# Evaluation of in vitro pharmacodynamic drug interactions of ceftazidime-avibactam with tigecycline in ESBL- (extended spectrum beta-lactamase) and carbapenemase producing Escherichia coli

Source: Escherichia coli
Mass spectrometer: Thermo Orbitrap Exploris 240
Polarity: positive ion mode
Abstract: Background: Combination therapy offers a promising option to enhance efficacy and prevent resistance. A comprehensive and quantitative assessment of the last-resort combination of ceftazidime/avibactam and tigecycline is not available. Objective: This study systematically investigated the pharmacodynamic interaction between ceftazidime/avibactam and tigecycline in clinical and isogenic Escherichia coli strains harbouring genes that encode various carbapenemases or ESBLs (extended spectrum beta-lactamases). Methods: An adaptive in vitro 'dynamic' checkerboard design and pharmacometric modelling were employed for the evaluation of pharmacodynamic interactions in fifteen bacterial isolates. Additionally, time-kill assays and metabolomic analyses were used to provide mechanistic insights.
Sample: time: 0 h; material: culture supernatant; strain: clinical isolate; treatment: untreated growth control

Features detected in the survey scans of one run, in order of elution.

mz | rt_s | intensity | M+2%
292.1289 | 487 | 8.3e5 | -
253.1180 | 488 | 2.7e6 | -
258.1082 | 488 | 1.9e6 | -
400.2075 | 488 | 1.0e6 | -
229.1180 | 488 | 8.0e5 | -
247.1109 | 488 | 5.9e5 | -
185.0919 | 489 | 1.2e6 | -
359.2650 | 489 | 9.3e5 | -
279.1699 | 489 | 6.4e5 | -
263.1386 | 490 | 2.3e6 | -
211.1439 | 490 | 7.3e5 | -
130.0497 | 490 | 2.6e6 | -
245.0766 | 490 | 1.9e6 | -
267.1007 | 490 | 1.9e6 | -
336.1585 | 490 | 1.5e6 | -
267.1084 | 490 | 1.1e6 | -
320.1812 | 490 | 1.1e6 | -
462.1979 | 490 | 1.0e6 | -
146.0810 | 490 | 9.4e5 | -
148.0603 | 490 | 9.2e5 | -
207.0796 | 490 | 8.6e5 | -
322.1394 | 490 | 7.9e5 | -
199.1075 | 490 | 7.6e5 | -
447.2445 | 490 | 6.2e5 | -
225.1232 | 490 | 6.1e5 | -
291.1336 | 490 | 5.9e5 | -
527.2816 | 490 | 5.8e5 | -
247.1286 | 490 | 5.7e5 | -
269.1606 | 491 | 7.0e6 | 4
186.1235 | 491 | 6.9e6 | -
118.0861 | 491 | 5.0e6 | -
174.0871 | 491 | 3.1e6 | 12
230.1497 | 491 | 2.6e6 | -
257.1494 | 491 | 2.3e6 | -
401.2867 | 491 | 1.5e6 | -
169.0970 | 491 | 1.3e6 | -
531.2766 | 491 | 1.0e6 | -
410.2030 | 491 | 9.4e5 | -
291.0972 | 491 | 9.0e5 | -
582.2873 | 491 | 6.8e5 | -
171.0763 | 491 | 6.8e5 | -
241.1544 | 491 | 5.7e5 | -
283.1260 | 492 | 9.6e5 | -
211.1060 | 492 | 8.3e5 | -
174.0136 | 494 | 5.3e6 | -
162.9976 | 494 | 2.0e6 | -
184.9795 | 494 | 1.7e6 | -
263.0975 | 494 | 1.4e6 | -
252.9669 | 494 | 1.2e6 | -
242.0010 | 494 | 7.9e5 | -
233.0869 | 494 | 6.0e5 | -
546.8304 | 495 | 2.7e6 | -
614.8175 | 495 | 2.4e6 | 58
309.9883 | 495 | 2.1e6 | -
548.8272 | 495 | 1.7e6 | -
750.7919 | 495 | 1.4e6 | -
162.0500 | 495 | 1.2e6 | -
331.0848 | 495 | 7.0e5 | -
445.9630 | 495 | 6.5e5 | -
624.8462 | 496 | 5.5e6 | 33
702.8623 | 496 | 4.2e6 | 4
692.8334 | 496 | 3.8e6 | 34
294.9386 | 496 | 3.0e6 | -
828.8081 | 496 | 2.0e6 | 28
818.7791 | 496 | 8.9e5 | 79
134.0187 | 496 | 7.5e5 | -
556.8591 | 497 | 6.5e6 | 33
634.8751 | 497 | 6.4e6 | 5
160.0343 | 497 | 3.4e6 | -
760.8207 | 497 | 2.8e6 | 34
770.8494 | 497 | 2.7e6 | 6
682.8047 | 497 | 1.7e6 | -
838.8367 | 497 | 1.7e6 | -
296.0090 | 497 | 1.4e6 | -
64.0156 | 497 | 1.0e6 | -
312.0404 | 497 | 6.5e5 | -
210.0500 | 497 | 6.1e5 | -
352.8972 | 498 | 6.4e6 | 35
896.7953 | 498 | 6.4e5 | 29
176.0656 | 499 | 1.8e6 | -
752.7887 | 499 | 8.5e5 | -
122.0810 | 500 | 6.1e6 | -
478.8432 | 500 | 3.1e6 | -
684.8015 | 500 | 1.2e6 | -
284.9098 | 500 | 9.6e5 | -
395.0774 | 500 | 7.8e5 | -
742.7601 | 500 | 7.3e5 | -
410.8559 | 501 | 4.9e6 | 62
480.8401 | 501 | 2.0e6 | 16
538.7986 | 501 | 1.4e6 | -
604.7887 | 501 | 1.3e6 | -
327.0900 | 501 | 1.2e6 | -
606.7858 | 501 | 1.2e6 | -
672.7759 | 501 | 8.6e5 | 107
319.1713 | 501 | 6.5e5 | -
740.7632 | 501 | 6.3e5 | -
297.1893 | 501 | 6.2e5 | -
402.8241 | 502 | 2.7e6 | -
400.8271 | 502 | 2.7e6 | -
305.1081 | 502 | 2.4e6 | -
342.8684 | 502 | 2.2e6 | -
468.8144 | 502 | 1.7e6 | -
470.8113 | 502 | 1.6e6 | -
344.8655 | 502 | 1.5e6 | -
536.8016 | 502 | 1.5e6 | -
460.7826 | 502 | 1.4e6 | -
528.7697 | 502 | 1.1e6 | -
423.2687 | 502 | 1.1e6 | -
445.2506 | 502 | 1.1e6 | -
596.7569 | 502 | 9.5e5 | -
332.8396 | 502 | 8.8e5 | -
526.7727 | 502 | 8.7e5 | -
404.8212 | 502 | 8.4e5 | -
586.7283 | 502 | 8.1e5 | -
385.0486 | 502 | 8.0e5 | -
664.7442 | 502 | 7.3e5 | -
594.7601 | 502 | 7.1e5 | -
457.2529 | 502 | 7.1e5 | -
662.7474 | 502 | 6.2e5 | -
588.7252 | 502 | 6.1e5 | -
530.7668 | 502 | 6.1e5 | -
654.7155 | 502 | 5.8e5 | -
82.9447 | 503 | 7.0e6 | -
118.0861 | 503 | 3.6e6 | -
206.8937 | 503 | 2.8e6 | -
208.8908 | 503 | 1.9e6 | -
392.7954 | 503 | 1.8e6 | -
390.7983 | 503 | 1.5e6 | -
324.8078 | 503 | 1.1e6 | -
450.7539 | 503 | 1.0e6 | -
394.7924 | 503 | 9.8e5 | -
198.8620 | 503 | 9.8e5 | -
518.7411 | 503 | 9.8e5 | -
196.8649 | 503 | 9.8e5 | -
334.8367 | 503 | 9.5e5 | -
458.7856 | 503 | 9.3e5 | -
256.8205 | 503 | 9.3e5 | -
283.1262 | 503 | 9.2e5 | -
479.2349 | 503 | 8.0e5 | -
322.8108 | 503 | 7.4e5 | -
442.7220 | 503 | 7.0e5 | -
452.7509 | 503 | 6.9e5 | -
448.7568 | 503 | 6.4e5 | -
508.7124 | 503 | 6.4e5 | -
462.7796 | 503 | 6.2e5 | -
520.7379 | 503 | 6.1e5 | -
576.6995 | 503 | 6.0e5 | -
430.6963 | 503 | 9.8e5 | -
382.7665 | 503 | 8.6e5 | -
440.7251 | 503 | 8.5e5 | -
432.6934 | 503 | 8.4e5 | -
312.7820 | 503 | 7.0e5 | -
254.8235 | 503 | 6.7e5 | -
314.7791 | 504 | 1.1e6 | -
316.7761 | 504 | 6.7e5 | -
118.0860 | 506 | 5.1e6 | -
230.1497 | 506 | 3.1e6 | -
242.1497 | 507 | 9.6e5 | -
86.0963 | 508 | 5.4e6 | -
72.0806 | 508 | 3.7e6 | -
164.9203 | 508 | 1.7e6 | -
313.1243 | 508 | 1.5e6 | -
435.2710 | 508 | 9.0e5 | -
247.1083 | 508 | 7.5e5 | -
321.0560 | 508 | 7.2e5 | 24
70.0650 | 509 | 5.1e6 | -
263.0976 | 509 | 3.6e6 | -
331.0849 | 509 | 1.1e6 | -
291.0924 | 509 | 8.4e5 | -
320.1189 | 509 | 7.7e5 | -
319.1713 | 509 | 5.7e5 | -
297.1893 | 510 | 7.5e5 | -
261.0455 | 510 | 6.1e5 | -
401.1768 | 510 | 5.8e5 | -
242.9850 | 511 | 1.2e6 | -
142.9383 | 511 | 8.0e5 | -
379.1949 | 512 | 1.7e6 | -
132.9870 | 512 | 8.4e5 | -
219.0714 | 512 | 7.9e5 | -
221.0031 | 513 | 1.4e6 | -
166.0860 | 514 | 5.5e6 | -
276.1550 | 514 | 3.0e6 | -
298.1370 | 514 | 2.7e6 | -
173.1282 | 514 | 9.4e5 | -
403.1754 | 514 | 9.3e5 | -
194.1021 | 514 | 7.5e5 | -
400.2075 | 514 | 7.4e5 | -
351.1660 | 515 | 6.9e5 | -
373.1479 | 515 | 6.7e5 | -
386.1919 | 515 | 8.2e5 | 56
287.1032 | 515 | 6.1e5 | -
275.2073 | 516 | 3.6e6 | -
289.0904 | 516 | 1.1e6 | -
458.3331 | 516 | 9.8e5 | -
489.2548 | 516 | 8.6e5 | -
228.1704 | 516 | 7.0e5 | -
325.1478 | 516 | 6.4e5 | -
86.0963 | 517 | 6.9e6 | -
241.1156 | 517 | 1.0e6 | -
118.0861 | 518 | 6.5e6 | 25
115.0864 | 518 | 5.9e5 | -
317.1816 | 518 | 5.9e5 | -
295.1284 | 519 | 6.3e6 | -
150.0581 | 519 | 3.9e6 | -
317.1103 | 519 | 1.0e6 | -
268.1266 | 519 | 9.6e5 | -
436.1798 | 519 | 6.9e5 | -
188.1108 | 520 | 3.9e6 | -
277.1178 | 520 | 6.3e5 | -
209.0892 | 520 | 6.1e5 | -
118.0860 | 521 | 6.8e6 | -
70.0650 | 521 | 6.5e6 | -
227.6547 | 522 | 6.5e5 | -
401.2867 | 523 | 5.2e6 | -
133.0316 | 523 | 9.6e5 | -
459.2555 | 524 | 9.0e5 | -
559.2956 | 524 | 7.4e5 | -
237.0901 | 525 | 4.9e6 | 4
445.2288 | 525 | 8.1e5 | -
270.1576 | 526 | 2.6e6 | -
110.0703 | 526 | 7.2e5 | -
391.2371 | 526 | 7.0e5 | -
217.1544 | 526 | 6.3e5 | -
447.2443 | 526 | 5.7e5 | -
364.1611 | 527 | 1.9e6 | -
223.1550 | 527 | 5.7e5 | -
72.0806 | 528 | 7.0e6 | -
90.0548 | 528 | 6.6e6 | -
332.1812 | 528 | 2.2e6 | -
354.1631 | 528 | 1.3e6 | -
226.1548 | 528 | 9.0e5 | -
166.0860 | 528 | 6.4e6 | -
150.0581 | 528 | 4.1e6 | -
201.1232 | 528 | 1.7e6 | -
276.1371 | 528 | 1.4e6 | -
346.1967 | 528 | 7.3e5 | -
132.0765 | 529 | 6.8e6 | -
118.0861 | 529 | 6.5e6 | -
260.1602 | 529 | 2.9e6 | -
268.1265 | 529 | 9.1e5 | -
216.1340 | 529 | 8.1e5 | -
241.1155 | 529 | 7.0e5 | -
366.1629 | 530 | 2.2e6 | -
120.0806 | 530 | 1.6e6 | -
86.0599 | 530 | 9.2e5 | -
145.0969 | 530 | 7.9e5 | -
282.1420 | 530 | 7.2e5 | -
415.1619 | 531 | 1.7e6 | -
269.1105 | 531 | 1.6e6 | -
104.0704 | 531 | 1.6e6 | -
197.0894 | 531 | 1.5e6 | -
332.3307 | 531 | 1.5e6 | -
233.1493 | 531 | 7.1e5 | -
431.2496 | 531 | 6.9e5 | -
393.1799 | 532 | 3.7e6 | 5
285.1666 | 532 | 1.2e6 | -
192.0864 | 532 | 9.6e5 | -
133.1050 | 532 | 9.1e5 | -
414.1979 | 533 | 4.8e6 | -
281.1128 | 533 | 1.2e6 | -
263.1386 | 533 | 8.6e5 | -
245.1374 | 533 | 7.1e5 | -
423.2709 | 533 | 7.0e5 | -
558.2871 | 533 | 6.1e5 | -
253.1180 | 534 | 7.1e6 | -
159.1126 | 534 | 2.3e6 | -
348.1760 | 534 | 1.7e6 | -
182.0809 | 534 | 1.2e6 | -
410.1918 | 534 | 1.0e6 | -
289.1866 | 534 | 9.5e5 | -
272.1601 | 534 | 8.1e5 | -
426.2454 | 534 | 7.4e5 | -
370.1579 | 534 | 7.3e5 | -
227.1000 | 535 | 4.1e6 | -
317.1815 | 535 | 9.1e5 | -
541.3448 | 535 | 6.1e5 | -
339.1658 | 536 | 1.4e6 | -
511.2368 | 536 | 1.2e6 | -
74.0599 | 537 | 2.2e6 | -
354.1630 | 537 | 9.2e5 | -
261.1529 | 537 | 7.8e5 | -
490.2583 | 537 | 7.0e5 | -
94.0619 | 537 | 7.0e5 | -
122.0774 | 538 | 6.4e6 | -
251.1406 | 538 | 3.7e6 | -
559.3804 | 538 | 2.6e6 | -
337.1479 | 538 | 2.3e6 | -
332.1812 | 538 | 2.1e6 | -
384.1742 | 538 | 1.5e6 | -
373.2806 | 538 | 1.4e6 | -
304.2995 | 538 | 1.0e6 | -
250.1443 | 538 | 8.7e5 | -
592.3180 | 538 | 7.6e5 | -
465.2064 | 538 | 6.8e5 | -
342.2017 | 538 | 6.2e5 | -
381.2468 | 539 | 5.9e6 | -
488.2861 | 539 | 3.0e6 | -
176.0916 | 539 | 1.2e6 | -
393.2491 | 539 | 1.0e6 | -
302.1818 | 539 | 6.1e5 | -
70.0650 | 540 | 4.7e6 | -
122.0737 | 540 | 1.5e6 | -
87.0439 | 540 | 1.3e6 | -
261.0902 | 540 | 7.3e5 | -
147.1126 | 540 | 6.3e5 | -
104.0731 | 540 | 5.7e5 | -
122.0993 | 541 | 5.7e6 | -
102.0548 | 541 | 3.3e6 | -
122.0615 | 541 | 2.8e6 | -
122.0753 | 541 | 2.1e6 | -
424.2072 | 541 | 2.0e6 | -
443.2243 | 541 | 1.5e6 | -
519.2289 | 541 | 1.5e6 | -
228.4168 | 541 | 1.4e6 | -
235.1188 | 541 | 6.0e5 | -
382.2502 | 541 | 1.5e6 | -
246.1445 | 541 | 8.9e5 | -
69.0333 | 541 | 6.9e5 | -
521.2808 | 542 | 4.6e6 | -
284.1293 | 542 | 1.7e6 | -
543.2627 | 542 | 1.1e6 | -
291.0971 | 542 | 8.4e5 | -
359.2795 | 542 | 7.4e5 | -
305.1080 | 542 | 6.7e5 | -
489.2550 | 543 | 3.5e6 | -
72.0806 | 543 | 2.3e6 | -
386.1917 | 543 | 1.6e6 | -
575.3027 | 543 | 1.1e6 | -
442.2291 | 543 | 8.4e5 | -
360.2617 | 543 | 8.3e5 | -
539.2813 | 543 | 7.6e5 | -
299.0999 | 543 | 7.5e5 | -
622.3278 | 543 | 6.3e5 | -
385.2554 | 544 | 7.1e6 | -
362.1918 | 544 | 5.6e6 | -
334.1394 | 544 | 1.7e6 | -
336.1913 | 545 | 1.8e6 | -
193.1313 | 545 | 1.0e6 | -
249.1252 | 545 | 7.8e5 | -
75.0631 | 545 | 7.2e5 | -
308.1238 | 546 | 2.1e6 | -
244.1290 | 546 | 1.5e6 | -
84.0442 | 546 | 1.0e6 | -
531.2762 | 546 | 9.2e5 | -
199.1075 | 546 | 6.9e5 | -
84.0806 | 546 | 5.7e5 | -
414.1979 | 547 | 1.9e6 | -
505.2321 | 547 | 1.2e6 | -
421.2553 | 547 | 1.2e6 | -
460.3124 | 547 | 1.0e6 | -
228.4186 | 547 | 8.5e5 | -
367.1585 | 547 | 6.6e5 | -
148.0773 | 547 | 6.0e5 | -
712.3609 | 547 | 5.7e5 | -
473.2347 | 548 | 1.3e6 | -
287.1033 | 548 | 1.2e6 | -
596.3028 | 548 | 7.6e5 | -
218.1151 | 548 | 6.4e5 | -
283.1396 | 549 | 1.6e6 | -
184.0714 | 549 | 7.6e5 | -
176.1028 | 549 | 7.0e5 | -
301.1502 | 550 | 2.2e6 | -
556.2715 | 550 | 7.6e5 | -
424.2075 | 551 | 1.9e6 | -
359.1921 | 551 | 1.2e6 | -
86.0963 | 552 | 6.6e6 | -
72.0806 | 552 | 4.0e6 | -
332.1813 | 552 | 2.2e6 | -
134.0810 | 552 | 1.9e6 | -
98.0599 | 552 | 6.1e5 | -
166.0860 | 553 | 6.1e6 | -
70.0650 | 553 | 5.3e6 | -
283.1275 | 553 | 3.4e6 | -
521.2811 | 553 | 3.3e6 | -
368.2288 | 553 | 2.1e6 | -
86.0599 | 553 | 1.3e6 | -
306.1656 | 553 | 9.4e5 | -
148.0603 | 553 | 7.4e5 | -
233.1494 | 553 | 6.5e5 | -
262.1411 | 553 | 6.5e5 | -
104.0527 | 553 | 6.0e5 | -
237.0901 | 553 | 1.9e6 | -
357.1765 | 554 | 3.2e6 | -
475.2393 | 554 | 2.9e6 | -
322.1428 | 554 | 2.9e6 | -
74.0599 | 555 | 7.1e6 | -
283.1288 | 555 | 4.0e6 | -
318.1656 | 555 | 1.8e6 | -
349.1503 | 555 | 1.1e6 | -
271.1511 | 555 | 6.7e5 | -
589.3659 | 556 | 2.4e6 | -
334.1394 | 556 | 1.8e6 | -
345.1879 | 556 | 8.8e5 | -
239.1025 | 557 | 2.3e6 | -
487.2505 | 557 | 1.2e6 | -
455.2243 | 557 | 6.6e5 | -
166.0860 | 558 | 6.5e6 | -
118.0861 | 558 | 5.9e6 | -
502.3341 | 558 | 5.2e6 | 3
150.0581 | 558 | 3.8e6 | -
